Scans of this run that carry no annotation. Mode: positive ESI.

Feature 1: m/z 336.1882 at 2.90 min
BEGIN PEAKS
88.0737 41
123.0790 39
127.0750 35
173.1390 62
200.1629 42
205.0917 44
228.1359 42
245.1328 35
297.1869 42
317.1623 80
318.2230 37
319.1809 100
320.8125 38
329.1956 39
END PEAKS

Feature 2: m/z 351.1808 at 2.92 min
BEGIN PEAKS
133.0827 54
139.0756 23
177.0558 31
178.1075 23
185.1290 33
205.0968 45
226.1587 27
245.0855 26
306.1582 23
317.2106 29
333.2106 27
333.2879 26
349.1647 41
351.1815 100
END PEAKS

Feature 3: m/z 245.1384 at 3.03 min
BEGIN PEAKS
97.1048 6
111.0810 5
121.0998 5
143.1093 5
159.1344 6
169.1244 7
189.1112 21
193.1267 7
198.1881 8
226.1608 5
227.1249 12
228.1280 6
228.1596 18
245.1411 100
END PEAKS

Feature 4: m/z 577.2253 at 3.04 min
BEGIN PEAKS
163.0429 10
165.0604 8
219.1982 7
251.1162 9
251.1338 9
269.1382 16
272.1917 8
293.1330 8
345.1088 10
396.1645 8
445.1919 7
503.2265 7
575.2162 17
577.2222 100
END PEAKS

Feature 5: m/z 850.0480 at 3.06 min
BEGIN PEAKS
179.0436 5
185.0479 5
245.9386 5
271.1675 9
319.9407 6
328.9534 4
330.1578 5
363.0812 5
543.9739 5
655.9658 6
675.9828 16
807.9935 100
808.9916 24
850.0385 47
END PEAKS

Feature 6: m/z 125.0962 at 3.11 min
BEGIN PEAKS
97.1031 18
125.0958 100
END PEAKS

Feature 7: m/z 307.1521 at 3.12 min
BEGIN PEAKS
147.0868 3
179.0610 2
180.1188 2
193.0679 3
209.1117 3
227.0661 2
245.0645 2
263.1563 2
264.1963 2
268.1361 3
291.1299 2
305.1362 3
305.1837 5
307.1549 100
END PEAKS

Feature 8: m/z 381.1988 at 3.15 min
BEGIN PEAKS
109.0955 47
113.0574 46
121.0992 51
125.0945 42
133.0883 96
166.0899 38
175.0911 43
187.1145 45
223.0936 57
283.1768 44
321.2184 39
365.1473 40
379.1687 65
379.2268 100
END PEAKS

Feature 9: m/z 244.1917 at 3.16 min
BEGIN PEAKS
95.0868 48
97.0645 39
110.0281 40
173.1368 28
181.0545 27
183.0771 35
183.1413 60
198.1846 100
207.1381 25
209.1202 65
223.1377 48
226.1045 26
227.1247 43
244.1945 92
END PEAKS

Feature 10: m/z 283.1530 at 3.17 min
BEGIN PEAKS
137.0965 13
183.1021 27
191.1096 22
209.1819 10
231.1366 12
235.2162 12
241.2115 17
248.2510 17
262.2476 14
265.1352 13
265.1616 13
266.2551 11
281.1364 10
283.1504 100
END PEAKS

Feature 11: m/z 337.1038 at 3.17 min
BEGIN PEAKS
123.0437 10
125.0625 10
151.1007 8
181.0485 9
237.0282 7
239.0945 8
249.0963 8
298.1517 9
302.1915 7
317.1704 7
319.0328 10
335.1282 8
335.1840 43
337.1075 100
END PEAKS

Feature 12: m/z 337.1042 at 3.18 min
BEGIN PEAKS
147.1018 68
151.9938 43
163.0785 46
169.1505 43
174.1358 84
176.1093 49
181.1199 52
219.1367 45
285.1151 48
288.1154 45
291.2061 100
319.2101 57
335.1363 85
335.1748 73
END PEAKS

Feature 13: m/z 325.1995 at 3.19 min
BEGIN PEAKS
109.0242 18
109.0992 20
130.0919 19
153.0858 21
181.0694 32
252.1298 27
267.0438 19
287.0923 21
291.1939 24
294.0442 22
307.1667 18
323.1419 28
323.1919 22
325.2004 100
END PEAKS

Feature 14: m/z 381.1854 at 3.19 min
BEGIN PEAKS
99.0460 53
139.0376 58
151.0789 55
160.1384 57
177.1101 96
199.1404 55
200.1240 57
233.1564 65
247.1418 63
253.1123 54
323.1181 60
362.1396 72
379.1738 56
379.2051 100
END PEAKS

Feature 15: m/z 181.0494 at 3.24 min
BEGIN PEAKS
93.0332 8
97.9689 5
138.0354 7
138.1306 1
153.0519 15
181.0519 100
END PEAKS

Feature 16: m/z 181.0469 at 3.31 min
BEGIN PEAKS
154.0616 9
157.8296 4
163.1299 11
181.0468 100
END PEAKS

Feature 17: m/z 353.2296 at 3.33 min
BEGIN PEAKS
95.0813 10
114.0553 10
137.0340 9
163.0482 11
181.0462 12
195.1039 11
238.1134 11
251.1039 11
285.1812 9
333.2191 8
335.2147 16
351.1763 25
351.2165 77
353.2265 100
END PEAKS

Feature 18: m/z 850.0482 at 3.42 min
BEGIN PEAKS
167.0689 5
227.1600 4
228.9058 4
243.9411 5
245.9341 4
349.1976 4
471.9707 6
523.9491 4
563.9725 4
675.9706 9
677.0122 4
807.9990 100
808.9940 13
850.0435 45
END PEAKS

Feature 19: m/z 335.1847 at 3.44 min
BEGIN PEAKS
99.0994 37
149.0698 49
167.0725 99
176.0661 40
181.0488 100
200.1489 35
207.0549 53
224.0479 44
241.0704 33
250.0622 42
253.1790 38
291.2071 42
303.1134 33
333.1637 71
END PEAKS

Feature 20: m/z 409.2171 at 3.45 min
BEGIN PEAKS
132.0746 35
139.0532 39
184.0713 42
195.0958 34
228.1400 35
252.1619 32
297.1801 34
349.1996 62
351.2238 61
375.1464 38
391.2018 33
392.2153 33
407.2009 100
409.2153 95
END PEAKS

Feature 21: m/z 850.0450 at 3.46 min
BEGIN PEAKS
171.1050 4
245.9408 4
250.9147 4
267.9947 4
299.9324 6
431.9412 4
451.9495 5
493.2745 6
583.9671 4
675.9912 10
808.0012 100
808.9899 10
846.7924 4
850.0482 56
END PEAKS

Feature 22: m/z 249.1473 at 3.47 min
BEGIN PEAKS
125.0825 16
135.0758 7
163.1142 8
191.1036 8
209.1127 7
215.1411 9
231.0594 11
245.1402 8
249.1447 100
END PEAKS

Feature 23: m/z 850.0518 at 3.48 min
BEGIN PEAKS
286.0723 4
299.9375 10
319.9285 5
320.9133 5
342.2381 4
431.9482 6
451.9739 5
543.9885 6
655.9792 4
675.9869 8
807.9984 100
808.9958 21
810.0287 5
850.0472 48
END PEAKS

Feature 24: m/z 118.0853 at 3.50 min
BEGIN PEAKS
117.9573 20
118.0871 100
118.1220 11
118.1611 5
END PEAKS

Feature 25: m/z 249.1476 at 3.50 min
BEGIN PEAKS
125.0704 4
153.0919 5
173.1527 7
189.1255 8
231.0988 4
232.1343 6
233.1483 5
249.1453 100
END PEAKS

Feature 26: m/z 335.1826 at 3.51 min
BEGIN PEAKS
86.0965 35
149.0666 28
150.0639 20
165.0723 21
167.0710 21
175.1055 30
185.0949 24
220.1450 21
248.1300 21
275.0604 29
313.2057 26
331.2120 22
333.2285 39
335.1799 100
END PEAKS

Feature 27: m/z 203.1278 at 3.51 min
BEGIN PEAKS
93.0722 20
121.1040 21
129.1579 4
139.1138 55
145.0985 12
203.1239 100
END PEAKS

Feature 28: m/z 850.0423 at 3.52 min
BEGIN PEAKS
250.9118 4
319.9312 5
339.9377 4
399.1491 4
431.9519 7
451.9621 5
543.9557 8
563.9642 5
655.9705 5
675.9867 12
808.0049 100
808.9982 5
810.0033 4
850.0544 18
END PEAKS

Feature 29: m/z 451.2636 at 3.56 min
BEGIN PEAKS
151.0334 8
177.0508 7
189.1095 7
198.0936 9
239.1199 7
263.1467 7
291.1468 7
351.1342 7
351.1835 10
433.2575 9
434.2516 7
449.1994 13
449.2452 26
451.2674 100
END PEAKS

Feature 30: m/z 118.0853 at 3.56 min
BEGIN PEAKS
118.0494 12
118.0850 100
END PEAKS

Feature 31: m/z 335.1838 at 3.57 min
BEGIN PEAKS
141.0894 67
150.0609 56
166.0760 50
167.0743 46
196.1147 54
211.2123 61
217.0771 63
227.1405 62
231.0654 49
235.1661 75
250.1325 54
252.1659 100
301.2180 54
333.1723 71
END PEAKS

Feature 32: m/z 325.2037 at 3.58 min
BEGIN PEAKS
110.0737 41
115.0801 32
123.0765 32
125.0601 33
135.0731 35
151.0796 42
173.0998 33
277.0848 32
285.2692 33
307.1904 33
308.2151 58
308.2697 33
309.1986 41
325.2040 100
END PEAKS

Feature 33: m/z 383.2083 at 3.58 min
BEGIN PEAKS
95.0909 20
167.0672 26
174.1309 23
191.0522 21
197.0185 21
205.0650 21
290.2075 52
311.1409 20
323.0508 22
365.2362 24
381.1573 38
381.1908 36
381.2235 28
383.2037 100
END PEAKS

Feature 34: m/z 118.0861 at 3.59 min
BEGIN PEAKS
118.0645 9
118.0871 100
END PEAKS

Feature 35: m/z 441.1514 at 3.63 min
BEGIN PEAKS
89.0590 11
133.0838 16
135.0105 9
155.1052 9
156.0904 11
162.0684 10
167.0724 9
189.1166 9
222.1643 10
232.1729 15
235.1035 11
247.0888 9
439.2282 20
441.1560 100
END PEAKS

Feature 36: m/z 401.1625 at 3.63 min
BEGIN PEAKS
167.0620 29
205.0832 30
217.0899 42
219.0771 25
277.0843 24
279.0937 25
323.2037 25
325.1016 24
330.1072 28
356.1213 25
381.2346 28
383.1402 100
384.1671 26
399.1815 26
END PEAKS

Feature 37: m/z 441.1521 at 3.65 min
BEGIN PEAKS
113.0986 40
133.0821 42
149.0976 26
177.0500 27
189.1258 26
190.1371 29
209.0963 29
212.1310 27
311.2083 31
404.2553 26
411.2113 29
439.2154 52
439.2536 100
441.1580 91
END PEAKS

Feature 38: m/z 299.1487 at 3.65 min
BEGIN PEAKS
100.0835 27
107.0473 100
133.0634 37
205.1166 26
211.0795 30
215.1276 23
227.1277 27
234.1717 23
239.0346 24
247.1349 27
259.2617 26
281.1504 24
297.1382 22
297.2061 23
END PEAKS

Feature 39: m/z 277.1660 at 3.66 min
BEGIN PEAKS
121.1027 25
122.1052 28
139.1171 36
149.0169 25
160.0861 26
161.0965 23
167.1057 28
167.1199 26
191.0936 33
201.1074 29
203.1269 23
216.9927 23
231.1199 29
259.1581 100
END PEAKS

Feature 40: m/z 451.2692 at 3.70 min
BEGIN PEAKS
124.0335 8
129.0510 9
201.1293 7
251.1636 7
265.1629 7
267.1227 7
326.1723 7
392.1695 7
407.2339 7
411.1339 9
433.2549 7
435.2645 7
449.2401 44
451.2632 100
END PEAKS

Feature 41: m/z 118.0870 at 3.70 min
BEGIN PEAKS
118.0902 100
118.1150 20
END PEAKS

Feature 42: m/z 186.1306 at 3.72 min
BEGIN PEAKS
111.0773 34
115.0554 18
121.0627 15
145.0988 9
146.9630 33
163.1170 13
164.1138 21
164.9089 21
171.9758 22
181.1229 38
182.1003 5
186.1296 100
END PEAKS

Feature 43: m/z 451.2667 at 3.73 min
BEGIN PEAKS
215.1284 13
221.1475 10
227.1316 9
248.1505 9
253.1432 9
261.1330 10
283.1040 8
335.1854 14
392.1870 9
431.2209 14
435.2617 15
449.2174 18
449.2524 50
451.2702 100
END PEAKS

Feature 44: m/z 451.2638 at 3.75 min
BEGIN PEAKS
119.0493 6
181.1154 6
183.1017 9
201.0237 7
245.1335 7
253.1707 7
281.1749 6
314.0729 6
339.1396 6
391.2057 6
431.2278 6
449.2490 24
449.2886 8
451.2673 100
END PEAKS

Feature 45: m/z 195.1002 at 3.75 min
BEGIN PEAKS
133.0856 16
135.0470 10
135.1010 20
161.0692 9
195.1029 100
END PEAKS

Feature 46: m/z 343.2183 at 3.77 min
BEGIN PEAKS
99.0428 34
130.1545 34
163.0751 42
179.1083 30
181.0479 100
183.1118 45
184.1668 41
230.1353 36
254.1651 40
267.1955 29
291.1982 45
305.6996 30
309.2029 51
341.1675 33
END PEAKS

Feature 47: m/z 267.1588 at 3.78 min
BEGIN PEAKS
97.0672 100
101.0572 85
113.0594 66
123.0415 73
145.0993 58
191.1416 95
207.1354 88
223.0746 84
239.1418 41
241.1026 84
249.1521 33
251.1674 100
251.2014 76
259.7956 79
END PEAKS

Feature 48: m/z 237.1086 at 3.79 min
BEGIN PEAKS
117.0918 16
237.1102 100
END PEAKS

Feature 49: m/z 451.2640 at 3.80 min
BEGIN PEAKS
105.0707 6
122.0248 8
156.0737 9
157.0955 9
163.1148 9
252.0627 6
293.1652 13
331.1272 7
335.1400 7
387.2065 8
393.2224 11
404.2682 7
449.2478 39
451.2643 100
END PEAKS

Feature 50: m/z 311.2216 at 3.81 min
BEGIN PEAKS
107.0821 12
125.0980 12
127.1118 15
155.1062 23
165.1308 12
174.1313 12
175.1503 12
193.1610 21
211.1702 84
251.1963 12
275.2042 17
293.2131 100
294.2205 21
311.2254 62
END PEAKS

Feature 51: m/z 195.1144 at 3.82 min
BEGIN PEAKS
79.8944 47
125.0322 100
153.0676 55
177.1204 78
END PEAKS

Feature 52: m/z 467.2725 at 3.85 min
BEGIN PEAKS
115.0380 8
163.0758 9
163.1070 10
195.1376 9
247.1374 11
251.1222 14
251.1540 8
275.1487 15
308.1673 9
364.1888 8
387.2006 8
449.2471 10
465.2555 51
467.2660 100
END PEAKS

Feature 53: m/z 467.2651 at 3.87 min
BEGIN PEAKS
95.0862 24
151.0737 17
225.1099 15
245.1476 14
249.1158 15
251.1287 33
253.0848 17
265.1406 18
266.1458 14
267.1554 14
280.1286 15
306.1411 16
449.2788 25
465.2445 100
END PEAKS

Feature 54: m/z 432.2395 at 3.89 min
BEGIN PEAKS
89.0583 43
135.0783 13
177.0983 13
187.1510 13
204.1116 13
240.1079 14
258.1130 34
287.2164 16
304.1152 17
368.2193 13
377.1885 13
414.2362 30
415.2537 13
432.2457 100
END PEAKS

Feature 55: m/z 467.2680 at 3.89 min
BEGIN PEAKS
139.0508 20
179.0724 19
198.1085 21
211.1747 21
221.0292 19
225.1143 49
265.1308 26
291.1600 23
294.1066 22
309.1628 27
450.2885 21
464.2465 24
465.2425 73
467.2718 100
END PEAKS

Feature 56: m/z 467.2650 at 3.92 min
BEGIN PEAKS
166.0904 20
167.0706 24
210.1154 20
251.1310 54
307.1485 20
309.1372 25
310.1801 25
323.1863 20
349.1573 37
447.2430 26
465.1982 27
465.2519 71
465.2844 38
467.2646 100
END PEAKS

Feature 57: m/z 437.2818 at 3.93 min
BEGIN PEAKS
153.0907 8
153.1053 7
195.1098 7
210.0780 6
226.0769 6
233.1513 6
252.1584 7
280.0065 6
293.1459 8
294.1606 8
316.1723 8
339.2281 6
435.2564 38
437.2835 100
END PEAKS

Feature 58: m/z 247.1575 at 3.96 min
BEGIN PEAKS
121.0594 17
155.1090 60
161.0891 14
163.1491 23
173.1159 26
175.1443 15
177.0551 21
188.0249 16
197.1378 13
201.1057 17
201.1578 37
202.1521 26
229.1409 100
229.1898 21
END PEAKS

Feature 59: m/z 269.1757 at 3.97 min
BEGIN PEAKS
91.0549 13
105.0689 18
149.1412 24
160.1185 11
177.1311 24
180.1540 11
211.2124 19
225.1048 13
229.2143 14
232.1381 14
237.2220 11
251.1580 11
252.0968 10
269.1783 100
END PEAKS

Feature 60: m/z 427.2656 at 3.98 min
BEGIN PEAKS
127.0743 9
155.1029 9
169.0957 10
227.0974 11
227.1315 17
251.0988 11
256.0961 10
281.1060 12
371.2389 9
374.2463 10
407.1613 9
411.2114 12
425.2149 17
427.2645 100
END PEAKS

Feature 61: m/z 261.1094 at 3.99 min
BEGIN PEAKS
107.0691 20
150.8693 6
167.1058 14
168.0642 16
192.1370 19
200.2023 13
219.1396 23
225.1453 22
252.1912 6
261.1086 100
END PEAKS

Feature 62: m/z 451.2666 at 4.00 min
BEGIN PEAKS
95.0836 6
193.1260 10
239.1266 9
251.1218 6
263.1288 8
309.1740 7
336.1822 8
391.2118 7
393.2346 18
406.2663 6
433.2957 7
435.2614 6
449.2529 20
451.2651 100
END PEAKS

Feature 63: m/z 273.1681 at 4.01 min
BEGIN PEAKS
91.0488 27
131.0848 23
145.9088 9
148.0893 8
155.1066 34
189.1084 28
193.1264 29
210.0730 32
217.1419 19
224.1036 23
243.0337 33
255.1580 49
271.2652 24
273.1688 100
END PEAKS

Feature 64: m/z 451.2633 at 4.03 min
BEGIN PEAKS
121.1058 6
173.1338 8
193.1215 9
253.1069 6
261.1101 6
288.1200 6
335.1860 30
336.1790 10
377.1948 14
393.2195 16
433.2115 6
433.2599 11
449.2535 22
451.2678 100
END PEAKS

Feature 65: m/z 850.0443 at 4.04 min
BEGIN PEAKS
167.0725 8
177.1050 7
191.0739 8
227.9303 7
308.9650 7
411.9460 9
543.9739 7
563.9708 7
675.9844 26
677.0007 8
808.0017 100
809.0024 26
809.9836 9
850.0499 51
END PEAKS

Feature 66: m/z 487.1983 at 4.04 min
BEGIN PEAKS
98.0549 5
99.0391 7
133.0664 9
177.0555 6
177.0893 6
188.0677 5
261.1052 19
314.1554 5
325.1416 100
326.1474 27
353.1406 6
386.1271 5
451.2572 6
485.2362 15
END PEAKS

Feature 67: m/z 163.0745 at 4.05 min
BEGIN PEAKS
95.0802 8
105.0316 24
131.0515 12
163.0714 100
END PEAKS

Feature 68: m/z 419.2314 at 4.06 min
BEGIN PEAKS
125.0956 19
175.0993 13
181.0524 26
189.1085 21
213.1112 19
227.1267 45
228.1302 22
231.1249 34
235.1275 14
245.1409 100
323.0982 12
383.2108 21
401.2166 76
402.2246 27
END PEAKS

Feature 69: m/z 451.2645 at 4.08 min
BEGIN PEAKS
125.0975 6
205.1250 8
215.1430 6
222.1258 5
251.1204 6
291.1524 10
293.1384 8
309.1676 27
335.1839 18
349.1996 6
433.2537 6
434.2614 6
449.2445 24
451.2672 100
END PEAKS

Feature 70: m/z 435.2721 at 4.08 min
BEGIN PEAKS
133.0830 4
195.1117 6
206.1319 4
209.0766 7
231.1188 4
233.1196 4
261.1018 5
276.1417 4
305.1708 4
311.1825 6
377.2307 4
420.2917 5
433.2514 12
435.2702 100
END PEAKS

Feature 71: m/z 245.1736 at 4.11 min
BEGIN PEAKS
117.0562 100
151.1155 9
153.0662 9
153.1276 10
167.1125 15
227.1725 7
END PEAKS

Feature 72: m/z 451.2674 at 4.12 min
BEGIN PEAKS
109.0996 7
121.0988 8
195.0995 10
215.1122 10
251.1244 30
289.1542 7
291.0244 8
293.1306 9
309.1681 22
335.1813 16
350.1685 8
394.2285 8
449.2581 25
451.2679 100
END PEAKS

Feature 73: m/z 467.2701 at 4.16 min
BEGIN PEAKS
189.0947 11
193.0854 11
205.1165 11
211.1718 10
217.1347 10
278.2153 9
280.1711 14
291.1931 10
394.1716 10
429.2866 10
449.2715 34
451.3027 10
465.2499 57
467.2759 100
END PEAKS

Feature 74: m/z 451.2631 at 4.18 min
BEGIN PEAKS
141.0913 9
177.1282 9
191.1085 9
309.1746 9
310.1129 8
335.1852 13
339.1242 9
370.2127 8
375.2196 8
390.1877 8
395.2687 8
449.2152 8
449.2493 15
451.2683 100
END PEAKS

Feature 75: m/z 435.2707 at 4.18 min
BEGIN PEAKS
121.0167 6
134.1035 6
135.1154 7
167.0673 6
180.0743 6
195.0987 6
225.0818 6
251.1279 6
271.0921 6
365.2161 6
417.2732 9
433.2149 9
433.2617 11
435.2700 100
END PEAKS

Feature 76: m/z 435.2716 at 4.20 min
BEGIN PEAKS
85.0377 6
161.1271 7
165.0533 6
167.0709 6
183.1057 6
209.0849 7
233.0682 6
288.2496 6
319.1462 6
349.2397 6
389.1224 7
417.2504 7
433.2618 9
435.2723 100
END PEAKS

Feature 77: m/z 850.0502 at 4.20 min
BEGIN PEAKS
203.1159 6
207.0655 8
289.1822 7
299.9235 8
359.9506 7
387.1506 7
399.1614 7
457.3066 6
583.9911 7
655.9754 8
675.9768 19
808.0034 100
808.9937 14
850.0511 28
END PEAKS

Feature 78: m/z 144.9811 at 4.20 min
BEGIN PEAKS
82.9212 5
121.9680 47
122.0189 15
144.9782 100
END PEAKS

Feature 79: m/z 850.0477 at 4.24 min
BEGIN PEAKS
175.0457 6
183.1158 5
217.0891 5
223.0906 5
236.9581 7
259.1477 5
273.1767 5
431.9627 5
563.9693 7
675.9711 8
807.9967 100
809.0037 14
810.0132 7
850.0434 36
END PEAKS

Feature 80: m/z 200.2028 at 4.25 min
BEGIN PEAKS
89.0657 8
109.1013 9
163.1428 11
171.0959 4
178.0754 3
183.1399 10
200.2016 100
END PEAKS

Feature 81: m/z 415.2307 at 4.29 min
BEGIN PEAKS
97.0976 9
109.1000 10
119.0352 10
122.0271 9
123.0787 8
189.1167 9
209.0573 9
221.1197 8
227.1267 20
261.1186 9
279.1953 8
349.2446 9
363.2516 8
415.2279 100
END PEAKS

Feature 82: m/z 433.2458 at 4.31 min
BEGIN PEAKS
180.1104 20
181.1223 18
198.0845 17
205.1211 23
217.1459 62
227.1227 37
245.1353 100
271.0886 21
368.2735 20
415.2237 23
415.3129 24
416.2251 18
431.2285 31
433.2505 99
END PEAKS

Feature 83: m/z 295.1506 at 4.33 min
BEGIN PEAKS
107.0873 48
123.0754 25
145.0908 22
151.0765 19
189.0424 22
193.1149 23
213.1283 19
219.2177 20
254.0551 22
255.2336 19
278.2176 24
293.1745 22
293.2158 19
295.1514 100
END PEAKS

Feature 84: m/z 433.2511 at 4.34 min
BEGIN PEAKS
131.0496 19
135.0791 26
162.0646 21
167.1400 23
189.1105 26
227.1286 77
245.1366 82
293.2057 24
297.1616 21
300.1068 20
317.1682 20
381.2426 21
415.2344 100
416.2391 38
END PEAKS

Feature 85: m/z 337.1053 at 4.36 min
BEGIN PEAKS
128.0800 8
205.1244 5
241.2007 5
245.1546 5
283.1495 6
293.2199 5
297.0985 4
301.1921 6
319.1808 5
319.2997 5
321.0709 4
335.1879 9
335.2253 24
337.1075 100
END PEAKS

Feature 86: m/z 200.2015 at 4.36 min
BEGIN PEAKS
96.0819 100
102.9237 12
131.9700 53
165.1239 59
181.1541 21
183.1441 98
END PEAKS

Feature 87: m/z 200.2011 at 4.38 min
BEGIN PEAKS
156.1006 11
181.1192 13
200.1972 100
END PEAKS

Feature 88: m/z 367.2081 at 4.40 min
BEGIN PEAKS
99.0429 32
213.1101 22
221.1438 20
232.1305 20
235.1153 21
267.1221 25
277.2107 25
279.1808 23
334.2177 28
351.2346 24
365.1379 42
365.1845 41
365.2227 51
367.2027 100
END PEAKS

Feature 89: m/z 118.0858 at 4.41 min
BEGIN PEAKS
117.0725 10
118.0855 100
END PEAKS

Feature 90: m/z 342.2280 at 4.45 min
BEGIN PEAKS
163.0775 28
175.1489 19
182.1163 13
189.1116 30
193.1589 20
195.1007 16
228.1212 31
249.1918 28
250.1956 14
268.1976 13
285.2040 11
306.2121 13
324.2182 100
342.2310 57
END PEAKS

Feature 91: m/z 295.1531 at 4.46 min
BEGIN PEAKS
115.0734 19
122.1039 31
183.0933 10
192.0516 19
193.1181 26
209.1142 13
223.0578 18
254.2278 20
259.2061 5
280.2305 18
293.0947 14
293.1779 24
293.2104 30
295.1514 100
END PEAKS

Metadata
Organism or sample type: Homo sapiens
Instrument: maXis
Preparation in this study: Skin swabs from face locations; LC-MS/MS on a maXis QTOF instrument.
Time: day 14, 24 hours after use
Treatment: Colgate facial cleanser
Material: facial skin swab
Project: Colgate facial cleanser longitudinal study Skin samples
